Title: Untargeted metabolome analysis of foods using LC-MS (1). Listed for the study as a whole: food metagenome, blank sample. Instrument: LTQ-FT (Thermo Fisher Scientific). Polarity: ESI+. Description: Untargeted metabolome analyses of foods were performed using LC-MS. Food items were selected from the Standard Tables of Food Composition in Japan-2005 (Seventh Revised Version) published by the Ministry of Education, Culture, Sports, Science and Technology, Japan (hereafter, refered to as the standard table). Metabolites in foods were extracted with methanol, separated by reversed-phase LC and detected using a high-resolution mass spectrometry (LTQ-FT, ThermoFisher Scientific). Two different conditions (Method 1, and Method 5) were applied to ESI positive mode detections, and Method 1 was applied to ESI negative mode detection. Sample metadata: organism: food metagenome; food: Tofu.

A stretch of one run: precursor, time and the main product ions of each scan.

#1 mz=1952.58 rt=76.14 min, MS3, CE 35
>25%: 1941.3882; 1926.6538
<25%: 1947.3035; 1932.8809; 1928.2395; 1925.2112; 1920.7021; 1905.3491; 1898.5730; 1897.0344; 1895.1741; 1866.9646

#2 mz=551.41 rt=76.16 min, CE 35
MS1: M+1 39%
>25%: 407.3103
<25%: 533.3709; 529.3931; 524.9401; 515.4936; 506.3564; 465.7531; 463.4272; 435.4701; 408.0602; 389.3088; 326.1312; 301.8190; 271.1354

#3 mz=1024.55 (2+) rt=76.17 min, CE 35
>25%: 1999.8534; 1996.4744; 1993.6472; 1982.8258; 1978.1459; 1975.2650; 1954.9401; 1954.1805; 1948.0848; 1943.7112; 1931.4698; 1914.0447
<25%: 1997.5168; 1989.9957; 1981.6586; 1979.7185; 1966.8480; 1960.2960; 1956.5634; 1948.9832; 1947.3988; 1942.8961; 1938.1620; 1935.3834; 1927.4594; 1923.8181; 1920.6443; 1912.9662; 1893.7643; 1889.3195; 1881.7902; 1858.0710; 1857.0941; 1812.3138; 1782.2141; 760.0425

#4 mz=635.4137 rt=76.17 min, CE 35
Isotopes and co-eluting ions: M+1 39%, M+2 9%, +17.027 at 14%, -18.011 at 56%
>25%: 617.1175; 602.3597; 494.3513; 493.3092
<25%: 617.7482; 597.0798; 547.6514; 507.3810; 411.1206; 401.1371; 387.3952; 378.8689; 306.2634; 299.1160

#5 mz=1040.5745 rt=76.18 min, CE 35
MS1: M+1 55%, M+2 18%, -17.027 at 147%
>25%: 1032.8584; 765.6477
<25%: 291.1358

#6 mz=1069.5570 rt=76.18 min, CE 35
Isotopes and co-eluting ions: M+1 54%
>25%: 1051.3457; 1050.5156; 1025.0303; 981.2378; 932.1573; 365.1050
<25%: 973.9851; 478.5493

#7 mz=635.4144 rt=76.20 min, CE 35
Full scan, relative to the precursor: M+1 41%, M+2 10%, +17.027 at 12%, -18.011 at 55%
>25%: 617.7282; 616.9842; 494.6554; 490.8553
<25%: 599.1262; 573.2872; 470.9939; 351.8455; 329.1542

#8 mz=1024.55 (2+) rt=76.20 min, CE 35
>25%: 1996.3308; 1981.3230; 1971.1759
<25%: 1997.7594; 1997.0765; 1993.4459; 1991.7493; 1989.1497; 1985.1140; 1980.2489; 1973.0408; 1969.4191; 1963.3630; 1962.0314; 1956.1892; 1948.5055; 1944.7509; 1943.5447; 1942.2469; 1939.5544; 1934.3894; 1924.0597; 1911.7753; 1902.4377; 1891.6477; 1795.3373; 1678.5956

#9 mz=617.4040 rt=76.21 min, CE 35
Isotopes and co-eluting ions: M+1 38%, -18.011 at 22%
>25%: 599.3642; 585.5052; 581.1207; 493.2405
<25%: 578.9294; 567.4486; 539.7950; 538.8860; 523.7614; 513.2421; 492.1456; 442.1954; 397.4227; 247.2776

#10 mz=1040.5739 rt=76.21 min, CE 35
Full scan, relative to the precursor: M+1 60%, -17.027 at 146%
>25%: 941.1765; 532.2933; 304.8412

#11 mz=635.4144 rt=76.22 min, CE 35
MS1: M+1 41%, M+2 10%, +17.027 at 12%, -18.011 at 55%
>25%: 618.1371; 600.1787
<25%: 619.4568; 617.0140; 592.7340; 589.5281; 576.6552; 575.3410; 490.1219; 477.4267; 459.4759; 395.1113; 369.0411; 303.1357

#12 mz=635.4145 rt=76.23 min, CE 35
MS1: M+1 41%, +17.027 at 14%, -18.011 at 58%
>25%: 617.2398; 599.0659
<25%: 609.8312; 599.7587; 589.1519; 586.2748; 581.2724; 575.0876; 566.6588; 530.6109; 523.2581; 499.2736; 494.7217; 453.4892; 443.3553; 433.8099; 301.0682; 198.8745

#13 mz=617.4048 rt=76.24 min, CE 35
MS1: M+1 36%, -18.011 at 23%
>25%: 599.2591
<25%: 609.4140; 585.3276; 581.7972; 568.3804; 567.1107; 559.7365; 499.9932; 428.7180; 398.7714; 349.1049; 267.9883; 228.8056; 199.1351

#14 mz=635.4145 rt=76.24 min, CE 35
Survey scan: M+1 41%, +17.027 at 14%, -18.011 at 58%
>25%: 627.4454; 618.0351; 600.4116; 569.4428; 511.3154; 441.0334; 414.3459; 402.9022; 385.4078; 353.3472; 181.0933
<25%: 618.6557; 608.0541; 456.1722; 442.4628; 425.7523; 273.8947

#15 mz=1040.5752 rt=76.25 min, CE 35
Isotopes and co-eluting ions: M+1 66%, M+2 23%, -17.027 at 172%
>25%: 1012.6257; 1004.8726; 900.5208; 895.4580; 727.7998; 697.4580

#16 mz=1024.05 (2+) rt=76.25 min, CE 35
>25%: 1996.1936; 1960.8551
<25%: 1999.8542; 1995.4792; 1981.7537; 1973.6354; 1969.1534; 1956.8860; 1950.6259; 1949.5255; 1909.0692; 1892.4978; 1888.2931; 1874.2748; 1867.5203

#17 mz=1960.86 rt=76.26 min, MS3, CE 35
>25%: 1954.3611; 1949.6042; 1940.8054; 1914.6323; 1876.5730
<25%: 1957.2341; 1953.1387; 1947.2090; 1946.2725; 1938.4822; 1937.5950; 1931.4548; 1927.4338; 1926.5129; 1924.8928; 1920.0312; 1912.5710; 1911.3474; 1908.9854; 1896.1624; 1882.6965; 1872.2400; 1855.3203; 1846.0571; 1835.7097; 1833.6035; 1828.0701; 1802.5459; 1798.4478; 1790.9390; 1776.9880; 1760.7668; 1705.8601; 1604.9253; 1482.6836; 985.0609

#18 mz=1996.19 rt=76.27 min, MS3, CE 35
>25%: 1935.5083; 1921.1726
<25%: 1991.0122; 1988.9055; 1985.7512; 1984.6926; 1982.4050; 1974.5203; 1962.2952; 1961.3447; 1952.1682; 1948.8997; 1940.6240; 1931.9529; 1930.7576; 1928.7449; 1927.7307; 1902.1692; 1866.9634

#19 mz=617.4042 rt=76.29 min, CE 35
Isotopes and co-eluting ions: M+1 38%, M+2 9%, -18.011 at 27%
>25%: 599.2844
<25%: 600.2668; 585.3502; 581.4081; 568.8898; 563.9905; 560.6048; 520.6525; 502.2281; 494.1786; 492.0249; 460.2487; 441.3922; 437.3065; 423.3614; 421.5083; 409.3007; 404.9749; 396.3799; 355.2684; 351.1336; 315.3177; 309.0470; 295.8325; 229.1202

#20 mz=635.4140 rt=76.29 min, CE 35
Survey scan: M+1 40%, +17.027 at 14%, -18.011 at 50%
>25%: 618.1686; 612.3781; 495.7094; 477.5456; 442.4468; 425.1661; 379.9981
<25%: 601.6114

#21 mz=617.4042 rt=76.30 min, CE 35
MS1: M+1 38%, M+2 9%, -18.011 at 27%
>25%: 600.4717; 599.5309; 586.4714; 582.3625
<25%: 602.8775; 588.2500; 583.0970; 570.5359; 567.3257; 565.5244; 532.6539; 519.5250; 495.1661; 494.3090; 493.3335; 491.8031; 485.5860; 477.4090; 462.6873; 461.9184; 460.0047; 445.2443; 442.1641; 441.3149; 428.2232; 423.9633; 345.2481; 341.9385; 329.3793; 317.2703; 309.7910; 295.0955; 242.2761; 221.2827; 207.1699; 187.0841

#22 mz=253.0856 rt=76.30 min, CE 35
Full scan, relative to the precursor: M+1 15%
>25%: 235.2535; 150.9511
<25%: 250.8870; 240.0481; 238.1173; 225.8828; 225.1603; 217.2225; 209.1358; 207.1891; 197.0226; 186.0756; 185.1332; 179.1742; 175.0929; 169.1726; 166.9941; 152.0023; 129.1048; 126.9889; 99.0463; 94.9735

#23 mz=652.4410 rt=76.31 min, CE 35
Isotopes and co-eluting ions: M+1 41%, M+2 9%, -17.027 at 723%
>25%: 634.2989; 617.0179; 599.4856
<25%: 581.6876; 510.3734; 323.1323

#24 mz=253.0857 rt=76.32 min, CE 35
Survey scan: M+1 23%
>25%: 238.1448; 235.1531; 150.9741
<25%: 244.1713; 225.1202; 217.2448; 210.8353; 197.1526; 194.0567; 193.0182; 189.0138; 169.1348; 167.0638; 164.8530; 161.0773; 158.1772; 152.0331; 147.0620; 131.1323; 128.9499; 121.1437; 114.9794; 103.1260; 93.0847

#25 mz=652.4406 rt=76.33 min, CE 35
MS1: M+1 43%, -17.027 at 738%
>25%: 634.9106; 616.8679; 599.4919
<25%: 636.5618; 617.6737; 598.8843; 594.4327; 524.9370; 441.4206; 423.2762; 231.1149

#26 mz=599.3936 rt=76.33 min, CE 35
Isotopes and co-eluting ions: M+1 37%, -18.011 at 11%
>25%: 581.4172; 441.2983; 423.4532; 405.2892
<25%: 563.5577; 553.1025; 551.2122; 523.3632; 519.6943; 465.4836; 421.4405; 417.8313; 411.5076; 407.3452; 391.2136; 381.3676; 379.3132; 363.3549; 351.1708; 333.2680; 323.3896; 321.2219; 311.2750; 309.2361; 295.3387; 281.0687; 277.1342; 269.3233; 255.2973; 247.1167; 227.1499; 221.1604; 217.0271; 209.0930; 206.9868; 205.2519

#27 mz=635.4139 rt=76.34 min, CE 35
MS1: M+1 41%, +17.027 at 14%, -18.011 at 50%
>25%: 619.9108; 618.9643; 609.5108; 590.3781; 585.2884; 583.6207; 575.7513; 549.4561; 461.3523; 441.1081; 425.5112
<25%: 547.2275; 478.6967; 295.2543

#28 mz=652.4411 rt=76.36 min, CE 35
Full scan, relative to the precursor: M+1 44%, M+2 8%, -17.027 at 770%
>25%: 634.9136; 634.0444; 616.8858; 599.2724
<25%: 635.5451; 617.5809; 606.0980; 593.0162; 540.5699; 523.6088; 505.9983; 466.3910; 455.6772; 441.3905; 423.4054

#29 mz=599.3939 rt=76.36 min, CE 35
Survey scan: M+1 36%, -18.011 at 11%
>25%: 581.4575; 441.4258; 423.3439
<25%: 563.5792; 553.0176; 527.2654; 519.2363; 501.1133; 499.2991; 475.3587; 451.0168; 439.2024; 435.1960; 421.2529; 411.4135; 405.4830; 383.3610; 381.0745; 379.2926; 367.2188; 365.1036; 351.1701; 337.0790; 331.2410; 329.3277; 323.0034; 313.1824; 283.1215; 273.0638; 257.1542; 239.1914; 229.1842; 221.0939; 219.2034; 215.1355; 200.9050

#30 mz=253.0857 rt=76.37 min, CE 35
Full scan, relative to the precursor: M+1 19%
>25%: 238.1115; 235.2371; 150.9354
<25%: 232.0035; 225.1745; 217.0541; 214.9838; 210.9350; 207.1051; 197.0569; 195.1726; 190.9899; 189.1079; 184.8356; 179.1497; 172.9165; 154.9192; 151.9416; 128.9874
